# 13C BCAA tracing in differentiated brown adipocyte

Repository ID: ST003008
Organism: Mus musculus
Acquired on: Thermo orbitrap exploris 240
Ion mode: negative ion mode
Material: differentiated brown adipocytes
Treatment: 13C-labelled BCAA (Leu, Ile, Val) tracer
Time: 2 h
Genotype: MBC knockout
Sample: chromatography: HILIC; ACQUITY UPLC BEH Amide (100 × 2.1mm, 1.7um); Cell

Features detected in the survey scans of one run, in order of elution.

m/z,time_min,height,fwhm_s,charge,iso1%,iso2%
150.042,5.93,2.9e5,3,-,-,-
135.051,5.93,1.9e5,3,-,-,-
592.812,5.93,6.6e4,8,-,-,-
179.056,5.94,9.1e5,5,-,-,-
238.093,5.94,3.0e5,6,-,-,-
381.187,5.94,2.3e5,3,-,-,-
337.054,5.94,2.3e5,4,-,-,-
137.996,5.94,1.8e5,7,-,-,-
202.072,5.94,1.7e5,4,-,-,-
233.078,5.94,1.1e5,6,-,-,-
321.167,5.94,9.6e4,3,-,-,-
236.166,5.94,8.7e4,7,-,-,-
166.015,5.94,6.8e4,6,-,-,-
215.014,5.94,6.3e4,13,-,-,-
219.065,5.96,8.6e5,4,-,-,-
338.929,5.96,7.1e5,4,-,-,-
550.878,5.96,7.0e5,4,1,13,39
452.901,5.96,6.8e5,4,1,11,33
648.874,5.96,6.4e5,3,-,-,-
336.971,5.96,5.4e5,4,-,-,-
744.853,5.96,4.9e5,3,-,-,-
356.941,5.96,3.7e5,4,-,-,-
187.001,5.96,2.7e5,4,-,-,-
552.895,5.96,2.4e5,3,-,-,-
882.765,5.96,2.3e5,3,-,-,-
354.924,5.96,2.0e5,4,-,-,-
159.965,5.96,1.9e5,7,-,-,-
534.883,5.96,1.7e5,3,-,-,-
139.976,5.96,1.6e5,4,-,-,-
240.952,5.96,1.6e5,4,-,-,-
532.925,5.96,1.5e5,4,-,-,-
235.974,5.96,1.4e5,6,-,-,-
170.970,5.96,1.1e5,3,-,-,-
415.019,5.96,1.1e5,3,-,-,-
412.957,5.96,1.1e5,6,-,-,-
884.742,5.96,9.3e4,4,-,-,-
690.807,5.96,8.5e4,4,-,-,-
132.946,5.96,8.3e4,6,-,-,-
299.003,5.96,7.8e4,8,-,-,-
788.766,5.96,7.8e4,6,-,-,-
317.043,5.96,7.7e4,4,-,-,-
630.902,5.96,7.1e4,3,-,-,-
258.964,5.96,6.9e4,3,-,-,-
143.970,5.96,6.9e4,4,-,-,-
436.946,5.96,6.8e4,3,-,-,-
686.811,5.97,7.9e5,4,1,24,55
294.903,5.97,7.6e5,9,1,5,20
392.880,5.97,7.0e5,7,1,7,27
648.855,5.97,6.7e5,4,1,12,44
490.857,5.97,5.2e5,7,1,14,43
784.788,5.97,5.2e5,4,1,23,55
588.834,5.97,5.0e5,6,1,18,46
436.906,5.97,4.3e5,4,-,-,-
434.948,5.97,3.6e5,4,-,-,-
454.917,5.97,3.3e5,4,-,-,-
238.994,5.97,2.4e5,5,-,-,-
210.963,5.97,2.3e5,4,-,-,-
604.866,5.97,2.0e5,4,-,-,-
114.980,5.97,2.0e5,7,-,-,-
203.074,5.97,1.5e5,4,-,-,-
340.927,5.97,1.4e5,4,-,-,-
786.767,5.97,1.3e5,6,-,-,-
267.091,5.97,1.3e5,5,-,-,-
97.977,5.97,1.1e5,4,-,-,-
234.085,5.97,1.1e5,4,-,-,-
212.957,5.97,1.1e5,4,-,-,-
132.067,5.97,8.7e4,4,-,-,-
737.790,5.97,8.6e4,3,-,-,-
171.007,5.97,7.8e4,4,-,-,-
173.057,5.97,7.6e4,10,-,-,-
510.934,5.97,7.4e4,4,-,-,-
394.895,5.97,7.0e4,4,-,-,-
606.864,5.97,6.9e4,4,-,-,-
147.030,5.97,6.7e4,6,-,-,-
119.017,5.98,6.0e5,6,-,-,-
182.057,5.98,4.4e5,3,-,-,-
158.970,5.98,2.6e5,6,-,-,-
688.790,5.98,2.0e5,6,-,-,-
314.980,5.98,1.3e5,9,-,-,-
265.075,5.98,1.2e5,7,-,-,-
129.019,5.98,1.1e5,7,-,-,-
690.788,5.98,9.7e4,6,-,-,-
197.093,5.98,9.7e4,5,-,-,-
172.073,5.98,9.5e4,14,-,-,-
590.813,6.00,1.3e5,8,-,-,-
350.869,6.01,2.2e5,5,-,-,-
492.837,6.01,1.5e5,5,-,-,-
448.846,6.01,1.2e5,5,-,-,-
160.949,6.01,9.3e4,4,-,-,-
530.792,6.01,9.1e4,4,-,-,-
352.867,6.01,6.9e4,8,-,-,-
252.893,6.03,3.1e5,6,-,-,-
334.838,6.03,2.1e5,4,-,-,-
394.859,6.03,1.6e5,6,-,-,-
432.815,6.03,1.4e5,5,-,-,-
296.882,6.03,9.9e4,5,-,-,-
254.891,6.03,7.9e4,6,-,-,-
236.861,6.04,2.1e5,6,-,-,-
135.030,6.04,1.8e5,8,-,-,-
94.981,6.04,1.6e5,26,-,-,-
171.066,6.04,8.1e4,5,-,-,-
292.061,6.05,4.0e5,8,1,11,5
416.841,6.05,7.2e4,6,-,-,-
432.872,6.05,6.3e4,6,-,-,-
227.067,6.07,4.2e5,7,1,10,-
162.940,6.07,1.7e5,10,-,-,-
334.896,6.07,1.4e5,7,-,-,-
376.906,6.07,1.4e5,7,-,-,-
318.864,6.07,1.0e5,7,-,-,-
474.883,6.07,6.9e4,7,-,-,-
278.929,6.08,2.3e5,9,1,6,15
220.887,6.08,9.3e4,8,-,-,-
236.919,6.10,2.1e5,8,-,-,-
193.072,6.10,1.6e5,4,-,-,-
318.922,6.10,1.1e5,10,-,-,-
400.867,6.10,6.6e4,8,-,-,-
416.898,6.10,6.6e4,8,-,-,-
458.909,6.10,6.5e4,8,-,-,-
167.021,6.11,7.4e4,4,-,-,-
360.932,6.13,1.4e5,8,-,-,-
302.890,6.13,6.7e4,10,-,-,-
146.966,6.14,6.1e5,5,-,-,-
515.103,6.14,2.4e5,3,1,18,-
165.040,6.15,6.9e5,4,-,-,-
320.997,6.15,6.5e4,13,-,-,-
262.955,6.17,2.7e5,13,-,-,-
400.924,6.17,7.4e4,12,-,-,-
442.935,6.17,6.9e4,12,-,-,-
220.945,6.18,2.0e5,13,-,-,-
103.004,6.18,1.2e5,8,-,-,-
278.987,6.18,8.2e4,13,-,-,-
120.029,6.21,1.6e5,23,1,9,-
302.948,6.21,1.3e5,12,-,-,-
193.986,6.21,1.3e5,3,-,-,-
360.989,6.21,1.1e5,13,1,11,-
368.919,6.21,7.0e4,10,-,-,-
344.958,6.22,1.9e5,12,1,8,-
172.025,6.22,1.7e5,4,-,-,-
426.961,6.22,1.3e5,9,1,11,-
251.077,6.22,8.8e4,6,-,-,-
166.062,6.22,7.8e4,6,-,-,-
500.657,6.22,7.2e4,4,2,55,-
384.950,6.24,1.1e5,11,-,-,-
442.993,6.24,6.8e4,11,-,-,-
466.954,6.25,9.2e4,8,1,9,-
508.965,6.25,8.7e4,9,1,13,-
450.922,6.25,6.5e4,8,-,-,-
223.028,6.27,2.2e5,4,-,-,-
548.957,6.27,6.3e4,8,-,-,-
163.025,6.28,7.3e4,12,-,-,-
306.040,6.29,3.7e5,4,-,-,-
328.022,6.29,9.8e4,4,-,-,-
165.053,6.29,8.3e4,19,-,-,-
190.015,6.31,4.5e5,3,1,5,-
192.990,6.32,5.1e5,3,-,-,-
272.019,6.32,2.3e5,3,-,-,-
281.978,6.32,1.5e5,3,-,-,-
312.011,6.32,1.3e5,3,-,-,-
354.021,6.32,1.2e5,3,-,-,-
295.980,6.32,1.2e5,3,-,-,-
286.060,6.32,1.1e5,3,-,-,-
230.008,6.32,1.1e5,3,-,-,-
394.014,6.32,1.1e5,3,-,-,-
377.983,6.32,8.7e4,4,-,-,-
295.024,6.32,8.0e4,3,-,-,-
119.976,6.32,7.8e4,5,-,-,-
436.025,6.32,7.5e4,3,-,-,-
459.986,6.32,7.4e4,4,-,-,-
148.005,6.32,7.1e4,3,-,-,-
188.002,6.32,6.6e4,4,-,-,-
88.040,6.33,9.2e5,2,-,-,-
518.102,6.33,4.0e5,4,1,21,8
374.094,6.33,3.5e5,4,1,12,-
165.019,6.33,9.5e4,12,-,-,-
540.084,6.33,8.2e4,3,-,-,-
315.081,6.35,1.9e5,7,1,12,-
311.099,6.35,7.2e4,4,-,-,-
288.062,6.35,6.2e4,6,-,-,-
194.906,6.36,3.5e5,14,-,-,-
327.046,6.36,2.7e5,4,-,-,-
235.954,6.36,2.0e5,5,-,-,-
409.049,6.36,1.8e5,3,-,-,-
203.029,6.36,1.8e5,5,-,-,-
116.929,6.36,1.6e5,18,-,-,-
278.001,6.36,8.9e4,6,-,-,-
240.036,6.36,8.5e4,18,-,-,-
491.052,6.36,7.9e4,3,-,-,-
197.043,6.36,7.7e4,22,-,-,-
236.953,6.36,6.9e4,17,-,-,-
181.048,6.36,6.8e4,5,-,-,-
313.931,6.36,6.3e4,4,-,-,-
185.020,6.38,5.6e5,3,-,-,-
305.045,6.38,4.6e5,6,-,-,-
115.004,6.38,1.5e5,3,-,-,-
246.059,6.38,1.1e5,7,-,-,-
114.020,6.38,1.0e5,3,-,-,-
123.902,6.38,8.7e4,24,-,-,-
204.971,6.40,3.1e5,5,-,-,-
299.006,6.40,1.3e5,18,-,-,-
352.945,6.40,1.2e5,3,-,-,-
239.077,6.42,9.0e5,3,-,-,-
119.017,6.42,8.5e5,6,-,-,-
143.991,6.42,7.1e5,7,-,-,-
237.062,6.42,3.0e5,6,-,-,-
159.030,6.42,2.4e5,7,-,-,-
398.053,6.42,1.7e5,3,-,-,-
112.052,6.42,1.2e5,112,-,-,-
122.022,6.43,7.7e5,9,-,-,-
458.074,6.43,7.3e5,3,-,-,-
553.988,6.43,6.7e5,5,2,48,-
545.973,6.43,5.6e5,5,-,-,-
598.955,6.43,5.3e5,8,-,-,-
203.086,6.43,5.0e5,5,-,-,-
803.963,6.43,4.7e5,4,-,-,-
721.959,6.43,4.3e5,4,2,63,-
171.028,6.43,3.9e5,5,-,-,-
688.974,6.43,3.8e5,4,-,-,-
504.971,6.43,3.8e5,6,-,-,-
334.050,6.43,3.7e5,4,-,-,-
565.969,6.43,3.7e5,5,-,-,-
729.975,6.43,2.8e5,4,-,-,-
416.052,6.43,2.8e5,4,-,-,-
860.995,6.43,2.6e5,3,-,-,-
524.967,6.43,2.5e5,7,-,-,-
802.954,6.43,2.3e5,6,-,-,-
628.965,6.43,2.1e5,5,-,-,-
127.997,6.43,1.8e5,5,-,-,-
252.047,6.43,1.8e5,6,-,-,-
546.474,6.43,1.7e5,5,-,-,-
774.942,6.43,1.7e5,4,-,-,-
155.033,6.43,1.6e5,6,-,-,-
640.458,6.43,1.3e5,4,-,-,-
244.986,6.43,9.3e4,8,-,-,-
124.002,6.45,9.1e5,6,-,-,-
873.985,6.45,8.4e5,3,-,-,-
762.961,6.45,8.2e5,5,2,51,-
586.974,6.45,8.1e5,5,2,43,-
739.502,6.45,7.8e5,3,2,98,-
698.500,6.45,7.2e5,3,2,44,-
594.990,6.45,6.7e5,4,-,-,-
553.012,6.45,6.7e5,4,-,-,-
696.989,6.45,6.4e5,5,-,-,-
203.074,6.45,6.2e5,5,-,-,-
635.992,6.45,6.1e5,3,-,-,-
792.484,6.45,5.5e5,3,-,-,-
778.992,6.45,5.4e5,4,-,-,-
832.984,6.45,5.2e5,3,-,-,-
534.494,6.45,3.7e5,3,-,-,-
76.256,6.45,3.4e5,4,-,-,-
635.015,6.45,3.3e5,4,-,-,-
560.978,6.45,2.7e5,4,-,-,-
595.492,6.45,2.2e5,6,-,-,-
73.000,6.45,2.2e5,3,-,-,-
856.944,6.45,2.1e5,4,-,-,-
478.975,6.45,2.1e5,5,-,-,-
403.000,6.45,2.1e5,6,-,-,-
700.955,6.45,1.8e5,5,-,-,-
740.979,6.45,1.8e5,5,-,-,-
673.028,6.45,1.6e5,4,-,-,-
248.997,6.45,1.5e5,5,-,-,-
267.091,6.45,1.0e5,6,-,-,-
680.958,6.46,8.8e5,6,1,12,-
614.986,6.46,8.4e5,6,-,-,-
647.972,6.46,6.2e5,4,-,-,-
575.495,6.46,6.0e5,4,-,-,-
710.481,6.46,5.7e5,4,-,-,-
639.957,6.46,5.5e5,4,-,-,-
885.966,6.46,5.3e5,3,2,54,-
203.087,6.46,4.7e5,5,-,-,-
751.482,6.46,4.4e5,4,-,-,-
512.987,6.46,4.1e5,5,-,-,-
606.971,6.46,4.1e5,6,-,-,-
628.477,6.46,3.7e5,4,2,56,-
845.466,6.46,2.9e5,4,-,-,-
658.976,6.46,2.9e5,6,-,-,-
331.000,6.46,2.5e5,5,-,-,-
388.021,6.46,2.2e5,3,-,-,-
194.989,6.46,2.1e5,6,-,-,-
470.023,6.46,2.0e5,9,-,-,-
681.459,6.46,2.0e5,4,2,53,-
815.944,6.46,2.0e5,4,-,-,-
413.003,6.46,1.8e5,5,-,-,-
884.957,6.46,1.8e5,5,-,-,-
320.997,6.46,1.2e5,6,-,-,-
280.979,6.46,1.0e5,4,-,-,-
233.087,6.46,9.3e4,5,-,-,-
141.022,6.47,8.7e5,6,-,-,-
532.983,6.47,6.3e5,8,-,-,-
450.980,6.47,4.9e5,12,-,-,-
202.058,6.47,3.5e5,3,-,-,-
116.973,6.47,1.9e5,7,-,-,-
82.003,6.47,1.6e5,6,-,-,-
720.951,6.47,1.5e5,7,-,-,-
368.976,6.49,4.8e5,16,-,-,-
74.025,6.49,4.5e5,3,-,-,-
94.981,6.49,3.8e5,3,-,-,-
304.039,6.49,3.7e5,4,-,-,-
142.996,6.49,2.8e5,9,-,-,-
72.009,6.49,2.5e5,3,-,-,-
557.953,6.49,1.6e5,4,-,-,-
618.952,6.49,1.5e5,7,-,-,-
286.974,6.50,3.4e5,14,-,-,-
516.952,6.50,3.1e5,9,-,-,-
158.043,6.50,2.9e5,5,-,-,-
622.916,6.50,1.6e5,5,-,-,-
123.902,6.50,1.4e5,4,-,-,-
540.913,6.50,1.2e5,7,-,-,-
100.986,6.50,1.2e5,6,-,-,-
475.950,6.50,1.0e5,3,-,-,-
528.932,6.50,1.0e5,4,-,-,-
492.007,6.50,8.1e4,11,-,-,-
204.971,6.52,3.2e5,18,-,-,-
434.948,6.52,2.3e5,11,-,-,-
202.033,6.52,1.5e5,8,-,-,-
220.119,6.52,1.2e5,3,-,-,-
101.981,6.52,1.2e5,13,-,-,-
487.931,6.52,7.4e4,6,-,-,-
281.108,6.53,4.8e5,7,1,14,-
352.945,6.53,1.8e5,12,-,-,-
521.102,6.53,1.4e5,4,-,-,-
165.019,6.55,6.2e5,4,1,8,-
161.046,6.56,3.2e5,8,-,-,-
286.060,6.56,1.6e5,4,-,-,-
305.045,6.56,9.6e4,14,-,-,-
120.029,6.57,8.8e4,12,-,-,-
265.083,6.59,2.2e5,4,-,-,-
270.943,6.60,8.1e4,17,-,-,-
309.040,6.61,2.7e5,4,1,11,-
156.028,6.61,2.6e5,4,-,-,-
193.035,6.61,1.1e5,12,-,-,-
246.059,6.61,9.1e4,21,-,-,-
292.016,6.63,2.3e5,6,-,-,-
232.979,6.63,1.4e5,12,-,-,-
154.947,6.63,1.4e5,12,-,-,-
196.994,6.63,1.4e5,12,-,-,-
521.102,6.63,1.2e5,3,-,-,-
236.953,6.63,9.7e4,38,-,-,-
173.957,6.63,9.3e4,12,-,-,-
247.990,6.63,9.3e4,3,-,-,-
398.178,6.63,8.0e4,6,-,-,-
315.081,6.63,8.0e4,17,-,-,-
138.042,6.63,7.1e4,19,-,-,-
181.048,6.63,6.9e4,24,-,-,-
112.015,6.63,6.9e4,12,-,-,-
195.906,6.64,9.2e4,19,1,13,-
395.178,6.64,8.0e4,5,-,-,-
232.925,6.64,7.3e4,12,-,-,-
331.022,6.64,6.7e4,4,-,-,-
302.073,6.66,2.6e5,6,1,8,-
131.046,6.67,8.6e4,3,-,-,-
272.883,6.67,8.3e4,12,-,-,-
212.068,6.67,6.5e4,3,-,-,-
194.906,6.68,5.6e5,25,-,-,-
248.999,6.68,1.7e5,5,1,18,22
148.024,6.68,9.1e4,4,-,-,-
112.986,6.70,8.4e5,6,-,-,-
115.040,6.70,7.3e5,4,1,10,-
73.057,6.70,5.2e5,3,1,6,-
102.028,6.70,2.6e5,4,-,-,-
71.050,6.70,2.2e5,3,-,-,-
166.996,6.70,1.6e5,4,-,-,-
331.003,6.70,6.9e4,4,-,-,-
288.992,6.70,6.6e4,5,-,-,-
103.031,6.70,6.2e4,5,-,-,-
335.067,6.71,9.5e4,3,-,-,-
143.035,6.71,9.1e4,5,-,-,-
181.009,6.73,1.9e5,19,-,-,-
166.062,6.73,1.5e5,6,-,-,-
228.064,6.73,1.4e5,3,-,-,-
203.056,6.73,8.4e4,3,-,-,-
164.039,6.74,2.6e5,5,-,-,-
246.042,6.74,7.1e4,4,-,-,-
344.958,6.74,6.8e4,12,-,-,-
169.073,6.77,9.1e4,5,-,-,-
241.093,6.77,9.1e4,4,-,-,-
115.004,6.78,8.3e5,3,-,-,-
413.053,6.78,9.3e4,5,-,-,-
308.099,6.78,7.8e4,5,-,-,-
189.088,6.78,7.3e4,4,-,-,-
473.074,6.78,7.1e4,4,-,-,-
191.067,6.79,7.7e5,3,-,-,-
315.120,6.79,4.6e5,3,1,19,-
167.044,6.79,3.7e5,4,1,9,20
249.047,6.79,3.6e5,5,1,15,18
319.027,6.79,3.3e5,4,-,-,-
309.068,6.79,3.2e5,4,1,15,19
127.051,6.79,2.2e5,4,-,-,-
395.116,6.79,2.0e5,3,-,-,-
331.050,6.79,1.6e5,6,1,15,21
286.102,6.79,1.5e5,5,-,-,-
335.095,6.79,1.4e5,3,-,-,-
161.009,6.79,1.4e5,4,-,-,-
289.040,6.79,1.3e5,5,1,17,17
391.071,6.79,1.3e5,6,-,-,-
477.119,6.79,1.1e5,3,-,-,-
128.035,6.79,1.1e5,5,-,-,-
417.098,6.79,8.8e4,4,-,-,-
302.045,6.79,8.7e4,3,-,-,-
397.122,6.79,8.3e4,3,-,-,-
129.058,6.79,6.7e4,3,-,-,-
